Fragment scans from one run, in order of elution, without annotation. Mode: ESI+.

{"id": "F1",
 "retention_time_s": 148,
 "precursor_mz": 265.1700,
 "ions": [[111.0438,61.9],[115.0538,28.1],[129.0681,26.6],[158.0733,29.5],[173.1336,33.4],[175.0767,38.5],[187.1098,26.3],[193.0851,100.0],[201.1267,28.1],[247.1311,47.5]]}

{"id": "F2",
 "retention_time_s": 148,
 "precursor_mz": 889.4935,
 "ions": [[175.0748,5.8],[193.0853,8.7],[217.1208,5.1],[229.1231,5.5],[247.1333,13.7],[265.1433,100.0],[266.1473,15.8],[283.1544,14.9],[445.2056,24.1],[446.2151,9.4]]}

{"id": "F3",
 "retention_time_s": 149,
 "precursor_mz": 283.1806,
 "ions": [[195.0162,15.0],[209.0734,17.6],[228.0626,14.0],[247.1337,19.7],[251.0876,23.8],[265.1418,59.1],[266.1441,16.1],[267.9735,15.0],[268.0711,16.1],[281.1350,100.0]]}

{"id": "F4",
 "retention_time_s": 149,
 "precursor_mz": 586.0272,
 "ions": [[110.0721,73.2],[129.1035,100.0],[181.0491,68.7],[324.1532,70.2],[325.1614,98.6],[337.0987,62.7],[365.1349,85.1],[480.2186,65.7],[481.7329,67.2],[484.2728,67.2]]}

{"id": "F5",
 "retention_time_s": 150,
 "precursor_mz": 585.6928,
 "ions": [[110.0698,79.4],[221.0747,76.5],[269.1379,67.6],[281.1324,82.4],[283.1499,100.0],[337.1053,86.8],[352.1581,73.5],[422.1395,66.2],[480.2223,67.6],[539.1893,64.7]]}

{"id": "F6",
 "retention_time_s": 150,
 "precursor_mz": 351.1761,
 "ions": [[102.0726,70.6],[149.0969,79.4],[162.0826,73.5],[172.1209,85.3],[181.0187,76.5],[193.1492,73.5],[247.0500,73.5],[269.0944,73.5],[310.8834,79.4],[315.7155,100.0]]}

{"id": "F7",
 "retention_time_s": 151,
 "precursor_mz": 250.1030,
 "ions": [[98.9756,45.2],[107.0470,100.0],[133.0996,50.0],[149.0947,75.0],[184.0626,42.9],[193.0599,47.6],[199.0351,33.3],[214.0635,35.7],[215.1241,35.7],[220.0599,34.5]]}

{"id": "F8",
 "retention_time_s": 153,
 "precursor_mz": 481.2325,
 "ions": [[122.0353,18.8],[137.0595,100.0],[138.0632,15.7],[193.0636,14.5],[194.0712,15.2],[283.0996,13.0],[285.1110,19.2],[297.1104,21.3],[315.1223,66.0],[316.1270,17.4]]}

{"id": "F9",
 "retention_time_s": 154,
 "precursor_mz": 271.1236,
 "ions": [[93.0757,77.1],[145.0628,77.1],[151.0748,77.1],[158.9689,82.9],[203.0525,77.1],[210.0361,91.4],[211.0761,100.0],[211.1152,80.0],[217.1188,97.1],[251.0634,97.1]]}

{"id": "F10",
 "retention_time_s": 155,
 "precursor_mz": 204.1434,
 "ions": [[105.0837,8.9],[115.0587,7.5],[117.0679,8.4],[132.1026,16.4],[143.1075,66.0],[151.0748,13.3],[158.1169,100.0],[159.1221,23.1],[186.1155,10.7],[202.1799,27.4]]}

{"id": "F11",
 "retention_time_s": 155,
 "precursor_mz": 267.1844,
 "ions": [[157.0869,49.6],[175.1006,47.0],[176.0956,31.3],[213.1111,48.7],[214.1142,40.0],[221.1524,32.2],[231.1240,100.0],[232.1253,26.9],[249.1516,26.1],[265.1384,55.7]]}

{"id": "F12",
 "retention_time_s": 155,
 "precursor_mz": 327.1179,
 "ions": [[103.0520,17.2],[119.0486,17.7],[123.0454,19.9],[147.0427,25.3],[175.0393,100.0],[176.0421,19.5],[205.0473,26.3],[325.1211,20.8],[325.1648,37.6],[325.1932,18.1]]}

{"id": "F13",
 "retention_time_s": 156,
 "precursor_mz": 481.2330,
 "ions": [[122.0344,17.3],[137.0587,100.0],[194.0741,15.0],[267.1605,15.5],[285.1102,21.4],[297.1135,48.4],[309.1272,19.1],[315.1212,82.7],[316.1242,21.1],[463.1704,16.4]]}

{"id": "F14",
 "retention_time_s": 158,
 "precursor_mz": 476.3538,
 "ions": [[133.0835,34.6],[177.1141,18.3],[178.1157,11.5],[265.1666,15.1],[327.2053,9.8],[371.2238,13.8],[415.2583,17.0],[459.2794,100.0],[460.2839,36.5],[461.2838,15.3]]}

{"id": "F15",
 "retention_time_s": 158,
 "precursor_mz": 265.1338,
 "ions": [[105.0368,12.8],[147.0428,14.3],[174.0631,12.5],[189.0956,15.5],[205.0881,25.5],[207.0994,100.0],[208.1014,16.4],[217.0837,13.7],[247.0919,15.5],[249.1133,61.1]]}

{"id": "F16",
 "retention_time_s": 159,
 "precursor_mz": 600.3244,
 "ions": [[157.0693,7.6],[159.0806,7.1],[189.0919,6.8],[204.0791,9.6],[231.1006,6.6],[249.1112,100.0],[250.1155,23.9],[251.1266,11.5],[267.1238,49.9],[268.1253,13.5]]}

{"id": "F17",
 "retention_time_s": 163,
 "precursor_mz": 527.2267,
 "ions": [[153.0543,13.9],[154.0645,14.3],[181.0484,100.0],[185.0812,26.4],[191.0686,15.0],[199.0617,20.7],[219.1011,15.4],[267.1557,13.6],[343.1041,37.1],[525.2867,51.4]]}

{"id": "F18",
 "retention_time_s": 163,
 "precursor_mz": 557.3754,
 "ions": [[151.0406,60.0],[181.0490,82.0],[199.0604,72.0],[214.0869,56.0],[331.1226,94.1],[337.1109,70.0],[343.1038,100.0],[414.2491,70.0],[423.0078,58.0],[485.3150,62.0]]}

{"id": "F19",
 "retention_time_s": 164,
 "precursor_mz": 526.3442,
 "ions": [[103.0544,24.6],[155.0549,27.2],[175.0602,22.8],[181.0494,35.1],[191.0273,22.8],[251.1264,29.8],[268.1591,33.3],[281.1378,100.0],[283.1514,27.2],[340.0571,25.4]]}

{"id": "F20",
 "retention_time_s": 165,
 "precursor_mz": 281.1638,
 "ions": [[121.1035,63.7],[137.0916,49.1],[145.9958,56.4],[147.0066,50.9],[165.0875,100.0],[207.0985,60.0],[217.0821,47.3],[243.2334,65.5],[245.0509,54.5],[279.1221,60.0]]}

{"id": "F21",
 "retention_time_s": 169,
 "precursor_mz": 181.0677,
 "ions": [[107.0885,32.9],[108.0200,79.3],[110.0379,46.3],[123.1146,34.1],[125.0623,46.3],[150.0681,40.2],[153.0564,100.0],[155.0614,48.8],[169.0771,34.1],[171.0634,45.1]]}

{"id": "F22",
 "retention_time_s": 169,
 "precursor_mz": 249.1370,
 "ions": [[115.0531,72.4],[116.0584,39.4],[128.0609,50.6],[131.0439,36.5],[141.0698,100.0],[144.0528,28.8],[187.0740,54.1],[189.0880,55.9],[204.0783,28.8],[231.0981,27.1]]}

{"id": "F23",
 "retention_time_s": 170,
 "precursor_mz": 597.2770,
 "ions": [[181.0507,26.4],[233.0808,38.2],[249.1118,100.0],[267.1216,16.7],[281.0978,14.6],[283.1523,23.6],[337.1039,53.3],[417.1530,44.2],[421.1826,17.3],[435.1626,35.2]]}

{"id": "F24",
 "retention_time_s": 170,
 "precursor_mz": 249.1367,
 "ions": [[115.0531,77.6],[128.0597,90.8],[157.0658,63.2],[159.0780,100.0],[171.0796,69.8],[173.0638,76.3],[187.0758,100.0],[189.0894,88.2],[204.0741,63.2],[231.1002,71.1]]}

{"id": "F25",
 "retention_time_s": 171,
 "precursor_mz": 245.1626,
 "ions": [[97.0994,24.6],[125.0960,43.1],[153.0920,31.5],[164.0400,28.1],[165.1292,24.0],[171.1025,100.0],[183.0962,35.6],[189.1110,65.7],[193.1159,37.7],[227.1304,60.3]]}

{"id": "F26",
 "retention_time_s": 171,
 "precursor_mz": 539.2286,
 "ions": [[140.0474,10.9],[151.0396,10.7],[153.0554,11.2],[181.0498,100.0],[197.0804,24.0],[225.0876,11.5],[325.0913,13.6],[337.1028,29.9],[343.1040,19.2],[375.1380,18.0]]}

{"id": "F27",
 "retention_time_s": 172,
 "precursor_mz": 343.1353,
 "ions": [[105.0337,26.6],[109.0335,12.4],[121.0662,11.0],[163.0756,91.5],[164.0791,22.0],[181.0483,100.0],[182.0526,20.3],[199.0621,13.6],[294.1263,11.6],[325.0919,40.7]]}

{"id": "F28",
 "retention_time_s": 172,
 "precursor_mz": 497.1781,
 "ions": [[140.0465,5.3],[151.0360,5.8],[153.0539,7.8],[181.0493,100.0],[182.0519,9.9],[199.0589,10.3],[325.0887,15.1],[343.1040,19.3],[347.1120,4.4],[495.1786,9.2]]}

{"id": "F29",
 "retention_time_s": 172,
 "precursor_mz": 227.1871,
 "ions": [[109.1016,82.8],[127.0750,43.9],[127.1108,74.7],[149.1330,34.1],[151.1110,94.8],[167.1420,25.3],[169.1213,40.2],[173.1311,26.0],[191.1433,42.4],[209.1524,100.0]]}

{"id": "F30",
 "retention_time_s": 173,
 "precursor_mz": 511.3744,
 "ions": [[137.0598,17.0],[143.1169,8.3],[151.0395,18.3],[167.0682,8.5],[265.1362,9.6],[267.1567,100.0],[271.0940,8.7],[295.1005,8.5],[299.1394,8.5],[331.1573,8.3]]}

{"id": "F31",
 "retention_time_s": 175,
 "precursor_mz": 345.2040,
 "ions": [[133.0631,4.0],[137.0598,18.5],[163.0750,13.5],[164.0780,4.8],[182.1055,4.8],[185.1152,100.0],[186.1185,6.8],[327.1560,3.2]]}

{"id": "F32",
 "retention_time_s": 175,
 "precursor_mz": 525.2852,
 "ions": [[137.0589,68.7],[181.0522,16.0],[219.0981,29.2],[267.1561,19.6],[295.1321,38.0],[327.1584,100.0],[343.1066,16.0],[345.1706,15.3],[365.1363,59.8],[366.1352,23.0]]}

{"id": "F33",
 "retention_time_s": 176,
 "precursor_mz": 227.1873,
 "ions": [[109.1007,62.5],[123.0800,21.6],[125.0956,25.7],[127.1114,49.5],[149.1322,14.9],[151.1109,43.6],[167.1426,19.2],[191.1438,36.8],[209.1539,100.0],[210.1573,21.1]]}

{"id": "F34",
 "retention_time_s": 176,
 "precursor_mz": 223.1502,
 "ions": [[85.0649,24.8],[131.0365,23.9],[160.0777,33.0],[161.0387,23.9],[163.1320,75.2],[200.1052,25.7],[201.0757,40.4],[205.1229,36.7],[207.1331,56.9],[214.1232,100.0]]}

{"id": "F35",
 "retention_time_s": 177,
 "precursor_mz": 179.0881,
 "ions": [[107.0484,10.8],[107.0703,62.6],[118.0412,19.2],[119.0488,24.0],[133.0637,27.2],[136.0526,12.9],[147.0431,100.0],[148.0483,11.1],[161.0597,52.4],[163.1311,69.5]]}

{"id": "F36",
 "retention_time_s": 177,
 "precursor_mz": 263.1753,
 "ions": [[125.0945,40.1],[171.1009,68.5],[172.1077,15.5],[182.1055,50.1],[189.1122,54.7],[227.1263,96.0],[227.1582,15.8],[245.1385,100.0],[246.1405,20.1],[261.1071,15.5]]}

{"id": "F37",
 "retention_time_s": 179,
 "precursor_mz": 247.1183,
 "ions": [[107.0844,44.8],[117.0700,44.8],[122.0352,50.0],[130.0542,43.1],[159.0742,67.2],[174.0881,43.1],[193.0746,53.5],[201.0794,53.5],[219.0878,100.0],[227.0368,46.5]]}

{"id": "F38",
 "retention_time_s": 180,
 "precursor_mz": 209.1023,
 "ions": [[105.0308,15.1],[145.0303,31.2],[149.0589,38.6],[153.0568,14.5],[177.0553,100.0],[178.0614,15.1],[181.0513,13.9],[181.0841,11.7],[191.0700,59.9],[192.0730,15.3]]}

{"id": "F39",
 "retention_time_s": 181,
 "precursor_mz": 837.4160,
 "ions": [[173.0613,24.9],[205.0862,47.5],[217.0852,21.4],[235.0952,33.9],[265.1070,98.7],[266.1097,23.6],[315.0863,35.6],[330.1100,30.0],[401.1594,100.0],[402.1636,27.5]]}

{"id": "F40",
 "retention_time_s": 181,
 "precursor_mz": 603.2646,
 "ions": [[153.0583,53.7],[205.0868,57.9],[265.1081,56.8],[291.1182,89.5],[307.1482,61.0],[343.1035,83.2],[519.6678,51.6],[600.1963,100.0],[600.6982,89.5],[601.7126,46.3]]}

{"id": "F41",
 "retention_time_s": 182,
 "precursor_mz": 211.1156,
 "ions": [[105.0335,58.8],[105.0714,42.3],[124.0865,47.1],[133.0999,45.9],[135.0781,57.7],[149.0599,100.0],[171.0971,44.7],[173.1370,40.0],[177.0567,74.1],[209.0844,42.3]]}

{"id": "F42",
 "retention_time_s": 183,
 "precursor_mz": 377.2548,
 "ions": [[97.1001,4.0],[107.0861,6.8],[125.0956,12.5],[126.1008,5.9],[171.1016,100.0],[172.1044,11.7],[173.1030,4.7],[189.1117,74.8],[211.1677,4.1],[375.1947,4.3]]}

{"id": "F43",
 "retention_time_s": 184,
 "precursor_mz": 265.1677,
 "ions": [[115.0532,20.9],[132.0549,17.4],[173.0595,52.7],[190.0602,26.7],[191.0686,20.5],[205.0854,41.1],[209.1167,100.0],[217.0831,29.9],[249.1137,22.5],[249.1464,42.2]]}

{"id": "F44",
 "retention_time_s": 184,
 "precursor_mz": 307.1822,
 "ions": [[111.0441,60.5],[124.1219,65.1],[179.1056,62.8],[202.0704,60.5],[215.1149,79.0],[216.8916,65.1],[274.1505,62.8],[289.1367,93.0],[291.0450,67.4],[305.1364,100.0]]}

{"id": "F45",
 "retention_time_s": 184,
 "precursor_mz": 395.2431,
 "ions": [[147.1165,60.0],[180.9812,50.0],[233.0815,50.0],[288.1081,56.0],[300.0586,68.0],[313.1732,52.0],[375.2131,88.0],[377.1704,58.0],[393.1872,100.0],[393.2278,74.0]]}

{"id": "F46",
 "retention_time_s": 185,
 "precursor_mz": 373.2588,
 "ions": [[109.1010,12.8],[119.0869,8.4],[135.1162,20.8],[136.1219,7.8],[175.1473,17.3],[179.0710,6.9],[193.1581,41.1],[209.1538,8.8],[211.1694,100.0],[212.1726,20.4]]}

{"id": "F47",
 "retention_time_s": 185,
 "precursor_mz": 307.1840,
 "ions": [[94.0739,24.1],[105.0327,21.4],[181.0507,24.1],[234.1197,24.1],[248.0886,20.5],[261.0597,21.4],[289.1391,37.5],[291.1635,21.4],[293.1859,23.2],[305.1349,100.0]]}

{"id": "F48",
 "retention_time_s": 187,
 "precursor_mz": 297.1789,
 "ions": [[189.0694,13.5],[211.0760,21.3],[218.0723,15.4],[223.0750,25.2],[223.1125,21.2],[237.0896,59.3],[238.0938,15.6],[261.1278,30.7],[279.1393,100.0],[280.1405,29.1]]}

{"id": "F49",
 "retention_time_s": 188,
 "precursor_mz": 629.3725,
 "ions": [[149.0592,26.3],[151.0404,25.1],[209.0819,19.9],[237.0890,22.7],[261.1266,18.7],[279.1366,42.6],[297.1488,100.0],[298.1510,21.5],[301.1045,17.1],[373.1315,28.7]]}

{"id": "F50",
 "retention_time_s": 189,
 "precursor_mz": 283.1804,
 "ions": [[141.0957,26.8],[159.0627,21.0],[159.1168,28.3],[161.9635,18.8],[165.0683,37.0],[182.0715,26.1],[199.0995,33.4],[211.1671,19.6],[253.0845,100.0],[281.1292,23.9]]}

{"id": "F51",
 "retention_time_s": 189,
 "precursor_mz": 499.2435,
 "ions": [[98.9742,41.1],[151.0390,39.2],[181.0537,29.9],[195.1078,29.0],[247.0650,29.0],[285.1122,29.9],[314.1099,29.9],[337.1031,100.0],[496.1808,37.4],[497.2615,30.8]]}

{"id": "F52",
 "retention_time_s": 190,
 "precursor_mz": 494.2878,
 "ions": [[107.0493,77.1],[133.0653,41.1],[134.0648,12.8],[151.0403,23.9],[165.0890,14.5],[297.1470,52.9],[298.1488,30.0],[315.1564,100.0],[316.1650,29.0],[335.1805,13.8]]}

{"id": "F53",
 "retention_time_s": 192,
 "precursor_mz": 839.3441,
 "ions": [[151.0396,25.9],[181.0505,100.0],[199.0597,23.3],[203.1062,11.7],[212.0782,12.3],[223.0697,12.0],[275.0959,11.0],[313.0908,17.8],[343.0996,28.1],[509.1539,11.0]]}

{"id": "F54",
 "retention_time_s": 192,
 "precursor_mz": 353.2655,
 "ions": [[105.0653,23.6],[121.1035,20.5],[145.0364,23.6],[182.0581,22.0],[265.0165,22.8],[279.1210,20.5],[305.3098,22.0],[310.0810,20.5],[335.2172,32.3],[351.1758,100.0]]}

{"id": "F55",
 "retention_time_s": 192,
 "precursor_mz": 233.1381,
 "ions": [[106.0397,100.0],[160.9908,96.1],[171.1310,84.6],[178.1065,92.3],[181.1150,92.3],[191.0740,92.3],[203.0694,100.0],[206.1210,92.3],[231.0813,84.6],[231.1145,80.8]]}

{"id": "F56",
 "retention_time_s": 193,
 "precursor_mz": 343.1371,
 "ions": [[105.0333,85.8],[140.0445,14.0],[149.0584,20.7],[150.9839,18.5],[163.0753,80.8],[181.0499,100.0],[238.0572,17.7],[265.0140,18.5],[283.0266,40.6],[325.0903,40.6]]}

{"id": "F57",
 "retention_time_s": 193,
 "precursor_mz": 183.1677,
 "ions": [[108.0208,12.7],[125.0559,13.9],[126.0634,7.8],[138.0451,7.2],[153.0534,11.8],[156.1381,100.0],[157.1217,7.2],[157.1432,9.5],[165.0981,7.5],[181.0495,70.8]]}

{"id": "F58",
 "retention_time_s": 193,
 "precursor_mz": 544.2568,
 "ions": [[153.0562,20.6],[181.0497,100.0],[182.0536,14.8],[185.0811,32.3],[199.0586,15.0],[200.0623,13.1],[335.1466,9.0],[337.1038,65.2],[338.1088,10.2],[343.1012,23.6]]}

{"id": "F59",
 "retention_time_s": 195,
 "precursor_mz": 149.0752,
 "ions": [[78.0475,3.5],[83.0361,3.9],[105.0332,100.0],[106.0372,12.2],[107.0479,3.6],[108.0164,3.1],[110.0198,3.8],[122.0616,3.5]]}

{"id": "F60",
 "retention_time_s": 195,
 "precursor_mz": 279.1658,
 "ions": [[107.0486,63.0],[123.0414,78.2],[149.1308,42.4],[211.0739,100.0],[212.0776,57.6],[223.0737,43.5],[225.0900,81.5],[229.0696,44.5],[237.0912,42.4],[238.0998,46.7]]}

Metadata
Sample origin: Homo sapiens
Acquired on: maXis
Sample: material: skin swab
Data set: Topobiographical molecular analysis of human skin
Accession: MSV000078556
